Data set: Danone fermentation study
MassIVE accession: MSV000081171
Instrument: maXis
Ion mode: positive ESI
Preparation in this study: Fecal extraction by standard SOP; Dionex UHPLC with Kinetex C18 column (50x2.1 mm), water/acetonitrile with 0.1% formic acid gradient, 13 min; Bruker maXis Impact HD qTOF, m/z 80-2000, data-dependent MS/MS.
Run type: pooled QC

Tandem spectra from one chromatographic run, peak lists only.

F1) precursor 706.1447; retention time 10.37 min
365.1368 100
706.1437 78
704.4708 33
703.8062 17
704.1492 15
87.0436 15
704.5231 14
145.0837 11
366.1314 11
226.9487 10
274.1894 8
117.0864 8
255.1564 6
229.1433 6
661.4297 6
447.3088 6
574.3909 5
686.7907 5
159.1427 5
315.2003 5
703.1721 5
244.1456 5

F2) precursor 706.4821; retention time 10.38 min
706.4807 100
365.1348 74
704.1478 27
366.1440 24
704.4706 23
704.8339 20
87.0440 19
337.1040 17
175.1330 16
704.9789 15
687.1489 8
700.8783 8
276.8529 7
186.1251 6
703.8038 6
687.4718 6
233.1742 6
686.8019 6
699.1269 6
81.0293 5
335.2248 5
604.4037 5

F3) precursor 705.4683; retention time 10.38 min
705.4671 100
365.1352 80
366.1381 24
87.0433 23
117.0905 16
703.8182 15
229.1398 8
226.9505 8
331.2365 8
414.2632 8
258.1617 7
186.1217 7
99.0796 7
341.1883 7
357.1888 7
101.0969 7
233.1682 7
215.1391 6
295.8569 6
345.2157 6
686.7994 6
703.1620 6

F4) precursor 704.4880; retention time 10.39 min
365.1339 100
87.0441 41
366.1415 30
702.4874 26
700.9820 22
200.1220 17
337.1024 16
287.1887 14
399.2339 12
702.1614 12
306.2143 12
117.0889 11
287.6846 11
338.1062 10
669.9222 10
702.8278 10
661.9481 10
345.2285 9

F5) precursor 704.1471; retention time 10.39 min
365.1358 100
87.0431 57
704.1515 48
117.0925 29
702.4861 25
175.1337 21
701.4733 19
81.0308 18
690.4714 17
366.1370 16
334.8892 16
230.9999 13
559.9528 13
613.0288 13
186.1327 12
158.9632 12
273.1773 11
545.3621 11
431.9484 11
101.0983 10
157.1220 10
487.3222 10

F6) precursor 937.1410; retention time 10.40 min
937.1340 100
934.1497 25
935.1617 16
934.6628 16
99.0798 12
913.6349 12
315.1943 7
933.1193 7
791.3101 7
919.6880 7
255.1637 6
247.0579 6
252.9892 6
914.1322 6
87.0451 5
601.9551 5
666.7577 5
684.0096 5
931.4716 5
158.1171 5
226.9480 5
322.7264 5

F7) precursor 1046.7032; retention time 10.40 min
1046.7070 100
1044.2222 30
87.0421 24
1044.7245 19
1023.7022 8
1024.2012 8
81.0302 6
1025.6914 5
1018.1744 4
117.0897 4
913.4742 4
1025.2123 4
1018.2612 4
397.0216 4
966.5307 4
833.3920 4
951.6883 4
994.4857 4
226.1170 3
1018.6754 3
592.3740 3
666.8889 3

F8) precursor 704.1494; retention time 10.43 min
365.1332 100
704.1456 87
87.0446 50
203.1269 29
99.0802 21
175.1332 20
261.1721 17
331.2330 17
429.2835 17
511.3385 15
702.1481 14
700.4819 14
701.9834 13
244.1609 13
115.0784 12
702.4858 12
319.2188 11
245.9149 11
545.3658 11
233.1809 10
258.1626 10
510.3251 10

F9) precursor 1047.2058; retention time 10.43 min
1047.2030 100
1044.2275 15
1044.7314 14
1045.2173 14
87.0420 12
1024.1964 7
1023.7010 6
88.0466 6
559.5199 5
1025.7052 5
996.2031 4
591.3798 4
1018.6730 4
1044.3534 4
937.6309 3
882.5983 3
319.2106 3
1025.1810 3
331.2097 3
916.1442 3
1044.1642 3
814.2249 3

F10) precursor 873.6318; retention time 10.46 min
559.5162 100
560.5217 39
337.1037 10
87.0436 7
561.5214 7
365.1323 5
870.5925 5
81.0319 4
559.4277 4
871.1057 4
871.6360 4
870.1079 3
158.9641 3
226.9549 3
848.0988 3
355.2552 3
562.5308 3
265.1793 2
279.0928 2
794.5048 2
795.4864 2
849.5954 2

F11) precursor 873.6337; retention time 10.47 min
559.5161 100
560.5220 49
337.1100 10
561.5248 9
849.5725 6
870.1124 6
870.5984 5
822.2281 5
871.6136 4
866.6193 4
99.0412 4
176.1415 4
866.2786 4
871.1276 4
864.9333 4
738.8907 3
501.3009 3
705.9877 3
822.6120 3
200.1223 3
316.2002 3
430.9256 3

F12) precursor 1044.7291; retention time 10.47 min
1044.7319 100
87.0452 48
203.1282 42
200.1212 40
1024.2113 30
175.1351 29
1024.6954 28
383.2719 18
618.3882 18
707.4323 18
1042.7635 18
1042.2275 17
656.4762 17
936.6729 17
1023.7022 16
916.5295 16
1015.8759 15
1025.5320 14
319.2323 14
355.2383 14
1029.6656 14
1017.3353 13

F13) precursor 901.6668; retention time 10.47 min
559.5175 100
899.9572 50
899.6111 37
560.5198 21
900.1059 12
899.2838 12
878.5920 12
561.5306 12
365.1321 11
898.9681 11
899.1136 11
496.8387 9
898.3048 8
897.6353 7
898.6658 7
854.5917 7
337.0996 6
897.9667 6
836.5839 5
864.5947 5
893.3257 5
815.0851 5

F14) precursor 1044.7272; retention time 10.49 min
1044.7244 100
1023.6949 29
1024.7098 17
1024.2358 15
1042.7633 14
1042.2523 13
203.1298 12
545.3618 11
1041.7472 10
87.0437 9
175.1330 9
533.3188 8
1025.2139 7
255.1548 7
1040.6278 7
157.1207 7
1025.6675 6
940.5907 6
960.1519 6
1004.6683 6
81.0315 6
818.9758 5

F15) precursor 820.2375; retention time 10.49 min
818.5764 100
817.5629 80
785.5146 78
820.2261 78
816.5582 75
816.0724 73
87.0461 70
559.5088 55
763.8317 50
817.0478 44
705.8171 41
817.2498 41
255.1542 40
734.0162 40
117.0903 39
721.3558 38
270.1559 37
816.8747 34
296.1919 33
469.9739 33
787.1726 32
803.2197 32

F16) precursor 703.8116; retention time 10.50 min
703.8132 100
87.0435 66
117.0907 62
365.1363 58
81.0305 47
215.1472 32
702.1575 28
287.1870 26
186.1194 21
229.1479 21
233.1772 18
244.1640 17
699.9778 16
698.8256 15
313.1980 15
539.3472 14
700.4814 13
295.8582 13
701.4150 13
315.2038 13
247.8263 12
316.2145 11

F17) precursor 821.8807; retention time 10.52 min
821.8821 100
820.2399 35
819.9105 28
87.0446 22
818.9065 21
818.2463 16
81.0301 14
584.3506 11
802.8867 11
559.5172 11
708.4695 10
779.7808 10
819.6452 10
818.9672 9
533.3376 9
363.2030 9
818.0695 9
740.5063 8
200.1166 8
685.4440 8
727.0425 8
735.6271 8

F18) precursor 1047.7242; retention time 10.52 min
1047.7190 100
1044.7205 23
1045.7366 15
1044.2300 15
87.0443 14
1045.2371 14
824.5529 4
1024.2285 3
417.2400 3
1024.7001 3
575.6888 3
1039.7399 3
1025.1642 3
186.1277 3
935.6251 2
1044.4307 2
997.6746 2
1033.3992 2
176.0257 2
297.0880 2
560.3495 2
879.9413 2

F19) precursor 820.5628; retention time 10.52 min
820.5511 100
87.0435 30
559.5110 29
817.5559 28
816.5595 27
818.5793 25
203.1268 21
786.0023 21
81.0296 21
786.5342 19
505.3374 16
817.1986 16
819.0224 16
445.2704 14
258.1636 14
770.8705 13
804.7846 13
650.4209 13
313.6903 12
787.5311 12
818.4503 12
597.4086 12

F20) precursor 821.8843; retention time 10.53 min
821.8813 100
820.2233 29
819.8913 25
87.0466 16
818.5838 16
337.1007 14
818.9217 13
117.0937 13
200.1313 12
81.0293 12
802.9107 10
229.1425 10
777.0262 9
811.5281 8
818.3173 8
682.2382 8
818.7377 8
559.5056 7
813.5993 7
709.5745 7
818.4259 7
757.0076 7

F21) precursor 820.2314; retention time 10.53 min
816.5613 100
820.2277 77
87.0438 66
817.0568 62
452.7909 40
806.5414 39
816.0613 38
817.8644 33
818.5963 33
145.0875 29
379.2254 29
818.2173 29
816.9730 28
685.4312 28
817.5493 27
816.6860 25
800.8671 24
779.3232 23
190.9639 23
243.1448 22
669.4648 22
789.9288 22

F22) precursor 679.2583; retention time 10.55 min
365.1374 100
337.1055 57
677.4075 56
366.1352 23
338.1123 14
663.4571 10
675.9432 8
631.4006 8
495.2668 8
496.2753 5
551.3234 5
664.4559 5
675.4393 5
532.3671 5
367.0671 4
676.4523 4
243.0997 4
117.0903 4
211.1607 3
676.9577 3
676.7772 3
339.1194 3

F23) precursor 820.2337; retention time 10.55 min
87.0439 100
816.5616 100
818.5806 79
817.0490 70
816.0538 59
785.5090 50
818.2482 48
229.1425 43
319.2127 40
706.1549 37
818.5328 35
816.7169 32
817.2585 32
818.7086 31
802.5703 30
559.3844 29
803.7728 29
703.3305 29
706.4827 28
740.5059 27
796.9366 27
394.7346 26

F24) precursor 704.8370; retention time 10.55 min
365.1348 100
186.1219 26
87.0424 19
117.0906 17
244.1672 16
215.1478 16
337.0995 15
99.0789 12
703.1937 12
248.1607 11
81.0293 10
701.8148 9
267.1798 9
175.1342 9
702.8165 8
366.1476 8
233.1757 8
229.1409 8
700.2859 8
702.4954 7

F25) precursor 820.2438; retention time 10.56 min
820.2323 100
816.0593 50
816.5516 49
818.5860 47
87.0443 40
816.7008 24
261.1728 22
343.2240 22
316.2050 21
817.6896 21
818.2518 20
787.5567 20
817.0724 20
803.2263 19
267.8391 17
354.2307 17
587.5480 17
817.9732 17
384.2631 16
817.3339 16
175.1366 16
99.0793 15

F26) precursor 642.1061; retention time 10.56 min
640.4127 100
642.1050 31
101.0704 27
337.1040 24
639.4312 18
357.9056 13
283.2630 13
107.9660 12
282.2773 11
235.1709 10
365.1303 9
599.0186 9
415.2606 9
115.9646 8
640.3329 8
200.1230 8
99.0414 7
140.0398 7
162.9839 7
273.2069 7
304.9810 7
101.0888 7

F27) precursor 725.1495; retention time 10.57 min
685.4387 100
686.4391 34
725.1542 30
87.0434 19
723.4865 18
721.5041 11
687.4360 10
706.1403 10
706.4784 10
337.1022 9
722.5209 8
705.4936 7
365.1373 7
722.8496 6
640.4076 5
723.1737 5
685.3295 5
722.6535 5
710.4754 4
99.0458 4
200.1224 4
380.2483 4

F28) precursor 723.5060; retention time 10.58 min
685.4337 100
686.4395 27
723.4999 21
721.5157 18
337.1069 15
87.0441 12
687.4317 8
719.4993 7
720.4768 7
117.0899 7
612.9053 6
226.9494 6
663.4612 6
129.0534 6
707.4751 6
496.2521 6
720.8147 6
285.7771 5
714.7417 5
705.4437 5
324.1287 5
607.3854 5

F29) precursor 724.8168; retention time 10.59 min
685.4333 100
724.8127 59
686.4411 48
723.1685 18
706.1562 15
723.0255 9
81.0324 7
87.0438 7
255.0588 7
295.7650 6
685.3459 6
341.1911 5
465.3218 5
721.5238 5
87.0318 5
200.1258 4
307.9556 4
622.4361 4
707.4622 4
577.3738 4
720.9947 4
721.9666 4

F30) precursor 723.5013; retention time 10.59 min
685.4385 100
686.4446 35
723.4959 20
87.0465 15
341.1938 10
101.0695 10
720.5568 9
687.4351 9
686.3934 8
191.0271 8
397.2727 8
641.4337 8
306.7059 8
89.0463 7
313.2043 7
411.9531 7
216.9204 7
287.1785 7
349.0368 7
423.7657 7
721.5041 7
706.4892 7

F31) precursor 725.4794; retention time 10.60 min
685.4353 100
725.4836 79
686.4462 51
723.5024 19
706.1403 14
87.0443 14
723.1755 13
723.8263 12
706.4822 12
203.1248 11
706.8147 8
687.4467 7
550.7024 6
664.4492 6
204.9939 6
721.4960 6
287.1892 6
552.3340 6
722.1613 6
558.8944 5
706.0533 5
200.1218 5

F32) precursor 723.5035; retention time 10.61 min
685.4346 100
723.5141 26
87.0441 25
721.5044 20
686.4315 17
587.5471 11
496.3326 8
175.1365 8
663.4688 8
197.1218 8
368.2427 8
720.9819 8
721.3884 7
316.7170 7
409.2868 7
721.8409 7
157.1232 7
233.1792 7
88.0477 7
203.1280 7
525.8790 7
720.2156 7

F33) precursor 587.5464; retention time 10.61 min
587.5522 100
337.0996 7
173.1518 6
584.3902 5
242.2782 3
441.2213 3
585.4003 3
351.7255 3
226.7946 3
505.3215 3
518.9919 3
291.1911 3
432.9702 3
329.0280 3
547.0013 3
101.0722 2
174.9552 2
187.1485 2
215.0776 2
247.1139 2
288.9491 2
516.9649 2

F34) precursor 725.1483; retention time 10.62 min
725.1520 100
685.4381 63
686.4413 26
723.4988 25
723.1643 23
87.0425 14
81.0317 9
687.4508 9
722.5115 8
721.8570 6
706.1559 5
90.9761 5
117.0879 5
706.4809 5
229.1490 4
200.1172 4
365.1366 4
642.4990 4
203.1320 4
721.4481 3
704.4654 3
435.9551 3

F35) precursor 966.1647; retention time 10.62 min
966.1642 100
963.6884 50
962.6791 25
945.1325 22
226.9422 18
963.1916 16
961.6695 16
131.0717 15
943.6635 15
959.7262 14
158.9638 14
922.6166 14
942.6356 14
964.1957 13
554.8727 13
800.1321 12
937.1405 11
938.3077 11
229.0385 11
503.4353 11
670.9637 11
706.1505 11

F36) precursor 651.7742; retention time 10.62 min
337.1040 100
338.1110 28
648.4416 9
649.1202 7
649.4087 7
649.4398 6
651.7716 6
339.1109 5
636.7693 3
609.7366 3
100.1278 2
626.9417 2
292.2994 2
648.7626 2
495.4286 2
636.4382 2
648.3909 2
286.9577 2
547.4705 2
174.0717 2
496.3510 2
123.1200 2

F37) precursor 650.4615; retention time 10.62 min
337.1057 100
647.4333 31
338.1070 24
648.4600 8
648.7672 8
648.0988 8
648.4246 7
646.9393 4
647.7587 4
339.1137 3
179.9915 3
391.2578 3
646.4194 3
610.9967 2
646.2063 2
237.2777 2
543.3542 2
336.0789 2
630.9376 2
648.3536 2
215.0311 2
88.0462 2

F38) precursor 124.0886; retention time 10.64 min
124.0871 100
84.0413 2
107.0593 1
83.0611 1

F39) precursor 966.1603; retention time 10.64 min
966.1535 100
963.6772 41
964.1867 23
963.1765 21
962.6979 20
931.6284 13
894.9692 11
798.0208 10
861.1149 10
961.9903 10
962.2064 9
99.0807 9
891.6302 9
962.9604 9
115.0719 9
131.9599 9
963.9492 9
356.1039 8
959.9150 8
233.9259 8
475.8923 8
930.6032 8

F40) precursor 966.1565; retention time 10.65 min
966.1627 100
963.1858 38
963.6678 24
99.0805 13
932.1512 13
964.1854 12
943.6495 12
158.9647 10
932.6749 10
962.7358 9
837.2537 8
298.2547 8
913.6319 8
942.6806 8
961.7025 8
962.6832 8
394.0087 8
931.6258 8
606.0541 7
943.1804 7
786.5319 7
564.9998 7

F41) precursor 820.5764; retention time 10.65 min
820.5642 100
87.0442 58
818.5700 50
203.1318 50
117.0916 48
816.5596 33
261.1702 32
818.9158 32
507.3738 24
359.2053 21
417.2556 21
807.2214 21
157.1231 19
182.0829 19
817.7070 19
818.0973 19
158.1281 17
175.1320 17
580.3015 17
713.9682 17
803.5594 17
385.7180 16

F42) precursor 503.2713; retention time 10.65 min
501.3322 100
365.1383 49
501.3764 35
457.3004 32
399.2361 28
458.2836 28
90.9740 25
184.9879 22
300.0814 19
397.1504 19
337.1039 18
367.1519 17
453.2334 16
302.9396 14
191.8965 13
275.0928 12
434.9023 12
501.2416 12
366.1342 12
387.2142 11
430.9167 11
437.9903 11

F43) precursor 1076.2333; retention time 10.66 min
1076.2340 100
1073.2454 16
1074.2596 10
1073.7562 9
1052.7253 8
365.1299 6
1054.2159 5
87.0437 4
1071.8442 4
1072.7808 4
337.1101 3
301.0191 3
968.0622 3
299.1477 3
1065.2030 3
1014.1672 3
1053.7205 3
89.0478 3
822.5687 3
862.2575 3
919.1224 3
995.1776 3

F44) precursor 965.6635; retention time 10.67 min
965.6538 100
963.6905 26
943.1546 16
337.1127 14
963.1851 14
942.6630 14
944.6331 13
961.6968 12
962.2129 12
545.2503 11
961.1392 10
622.0824 10
918.8782 10
796.5426 9
961.0214 9
233.1767 9
922.6430 8
931.1300 8
961.6507 8
962.1710 8
942.7628 8
487.3198 8

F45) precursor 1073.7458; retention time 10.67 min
1073.7462 100
1071.7528 34
1069.7039 29
1053.2047 29
821.1057 23
1018.7572 22
1071.9977 22
883.5911 20
1054.2493 20
341.1975 20
726.3478 20
1053.7009 20
1052.6932 19
336.8194 18
919.6368 18
1052.2732 18
226.9527 18
495.1964 18
765.4898 18
788.8896 18
1058.6450 18
1070.7849 18

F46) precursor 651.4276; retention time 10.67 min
337.1017 100
338.1073 28
648.4374 15
651.4309 11
648.1117 7
339.1097 7
649.1141 5
649.4213 5
647.7476 4
87.0452 4
647.4247 3
648.7565 3
648.7953 3
119.0848 3
132.9872 3
322.9392 2
438.2767 2
641.9382 2
380.2521 2
445.2965 2
466.3079 2
612.9211 2

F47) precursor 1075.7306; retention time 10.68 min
1075.7200 100
1073.7390 25
1073.2534 21
87.0425 16
81.0292 9
1053.2037 6
1055.6785 5
1054.2323 5
1073.8372 4
1053.7406 4
1072.7909 4
1073.0837 4
413.2894 4
473.2814 4
371.2296 4
201.0995 4
978.6027 4
931.2225 4
416.9823 3
470.1453 3
828.6923 3
1001.2551 3

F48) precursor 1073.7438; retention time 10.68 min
1073.7400 100
87.0421 64
203.1304 39
1052.7166 25
1053.2316 25
261.1666 24
1053.7198 24
742.2916 21
1070.7416 20
988.6628 18
747.4998 16
1023.6914 16
1068.6637 15
176.1354 15
1070.5225 14
1071.7897 14
227.1324 14
704.9631 14
936.5965 14
1031.2401 13
736.5312 13
1024.7109 13

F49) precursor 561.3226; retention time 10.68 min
559.5178 100
559.3801 17
561.3273 16
90.9767 3
515.3074 2
226.9492 2
357.0511 1
558.5231 1
133.9882 1
469.2847 1
545.7205 1

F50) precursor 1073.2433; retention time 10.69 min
1073.2468 100
87.0457 50
1071.3208 20
175.1348 19
1071.2676 16
1070.7903 15
989.1625 14
533.3359 12
1052.7224 11
1053.2289 10
899.6539 9
81.0307 8
488.3336 8
1053.7225 8
1053.6572 8
879.9231 8
959.4493 8
1024.6620 7
1070.7399 7
158.9626 7
560.0124 7
934.7079 7

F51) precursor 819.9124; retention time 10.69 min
819.9080 100
816.0660 57
816.5748 47
87.0424 32
816.6943 32
254.1891 31
791.5563 25
806.5396 24
354.2395 24
603.4055 23
392.9340 22
816.5138 21
145.0834 21
248.9138 20
806.8959 20
337.1138 20
818.1474 19
591.3691 18
612.4252 18
81.0298 18
817.0809 18
452.2648 17

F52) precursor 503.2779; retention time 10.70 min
503.2827 100
457.2776 14
365.1305 13
501.3204 13
391.1239 10
433.0049 10
501.3693 9
318.9705 8
158.9624 7
226.9514 7
338.0556 7
182.8949 7
323.9874 7
399.2370 7
284.9734 6
500.8386 6
501.4174 6
163.0013 6
333.0984 6
411.2778 6
433.1996 6
135.0001 5

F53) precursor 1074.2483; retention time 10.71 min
1074.2521 100
1053.7227 48
87.0434 41
1071.3073 32
1054.7281 31
337.1065 30
1030.2277 24
1053.2070 24
310.0907 21
1046.6920 21
1024.7080 20
1052.7085 20
562.8851 17
596.3875 16
945.8022 16
99.0863 15
181.1168 15
1015.0110 15
429.0242 14
117.0948 14
515.3235 14
662.4543 14

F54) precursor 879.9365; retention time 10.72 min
879.9251 100
878.2742 80
877.9581 45
87.0446 26
876.0093 24
876.6149 24
861.2626 21
821.8734 17
200.1254 16
802.2053 16
821.5443 16
725.4843 15
801.9307 14
844.0469 14
760.9559 14
860.2435 14
864.9338 13
822.9058 13
829.5752 13
80.9282 12
226.9476 12
351.7330 12

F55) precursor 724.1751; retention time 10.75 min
685.4382 100
87.0432 50
686.4435 45
721.5021 27
709.8143 26
722.5195 25
233.1727 22
313.1926 22
81.0298 21
186.1222 18
724.1662 18
175.1320 17
721.8515 17
200.1179 14
722.1831 14
213.1096 13
687.4422 13
203.1261 12
306.2159 12
115.0692 12
487.3297 11

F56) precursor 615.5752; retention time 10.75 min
615.5795 100
612.3984 20
611.8845 16
612.9007 8
479.3094 7
613.3441 7
531.3154 6
485.2475 6
588.9211 6
613.4184 6
588.8889 5
146.0879 5
371.2396 5
559.3981 5
239.0731 4
314.1144 4
241.2155 4
306.8894 4
563.3740 4
115.0787 4
550.9976 4
582.3688 4

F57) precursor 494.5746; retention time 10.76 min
158.9660 100
450.9848 49
190.9002 37
226.9556 35
268.9346 35
492.6033 33
232.0578 32
431.2483 30
441.1242 30
87.0441 28
244.2802 28
469.9315 28
271.3148 27
175.0381 26
90.9758 25
171.9748 25
359.8790 25
449.0843 25
429.0322 23
452.9787 23
488.9123 23
492.8975 23

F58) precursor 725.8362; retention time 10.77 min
725.8284 100
685.4335 29
87.0442 23
723.4965 19
724.1718 19
686.4401 19
723.8364 15
723.1620 11
81.0312 9
117.0920 8
200.1217 8
203.1254 6
215.1474 6
687.4361 6
101.0949 6
709.8112 5
186.1200 4
258.1644 4
337.0994 4
722.9865 4
724.0026 3
273.1852 3

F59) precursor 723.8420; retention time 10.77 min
685.4389 100
87.0424 47
686.4324 39
723.8329 32
117.0922 30
721.4965 28
720.4892 27
244.1716 25
247.8279 23
175.1341 19
721.8443 15
157.1057 14
720.1631 13
709.4758 13
337.1004 13
713.4163 13
261.1709 12
287.1836 12
389.2418 12
338.1012 12
722.0187 12
379.0056 11

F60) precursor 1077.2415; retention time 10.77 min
1075.7201 100
1077.2460 76
1074.2673 20
1075.2626 20
87.0433 17
1053.2223 14
1052.7069 14
1073.7599 13
1073.2491 12
1074.7526 10
1072.7762 8
284.1680 6
81.0311 5
408.9460 5
253.0147 5
1054.2161 4
1075.0981 4
644.0040 4
763.9866 4
415.1929 4
1038.7334 4
1075.5798 4

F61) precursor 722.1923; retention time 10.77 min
685.4409 100
117.0921 55
87.0432 53
229.1411 48
720.5083 27
261.1739 25
720.4571 22
81.0287 21
287.1864 20
175.1323 20
296.1906 20
305.8652 19
203.1232 17
101.0970 16
718.5092 15

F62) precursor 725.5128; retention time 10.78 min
685.4323 100
87.0430 51
686.4282 41
117.0900 39
723.4984 32
723.8232 24
723.1621 22
81.0300 22
99.0820 18
200.1203 14
337.1086 13
273.1839 13
351.2185 13
723.2519 13
704.4818 12
364.2472 11
336.7215 10
603.4053 10
476.2768 9

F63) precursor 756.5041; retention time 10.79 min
756.4963 100
754.5162 39
87.0423 21
754.0128 19
616.5781 14
337.1111 12
332.9148 11
754.0682 11
753.2540 11
753.0616 10
586.9437 10
489.9602 9
589.2572 9
203.1315 9
235.1358 9
675.3217 9
305.2440 8
417.2461 8
445.2331 8
734.7915 8
738.7465 8
751.2925 8
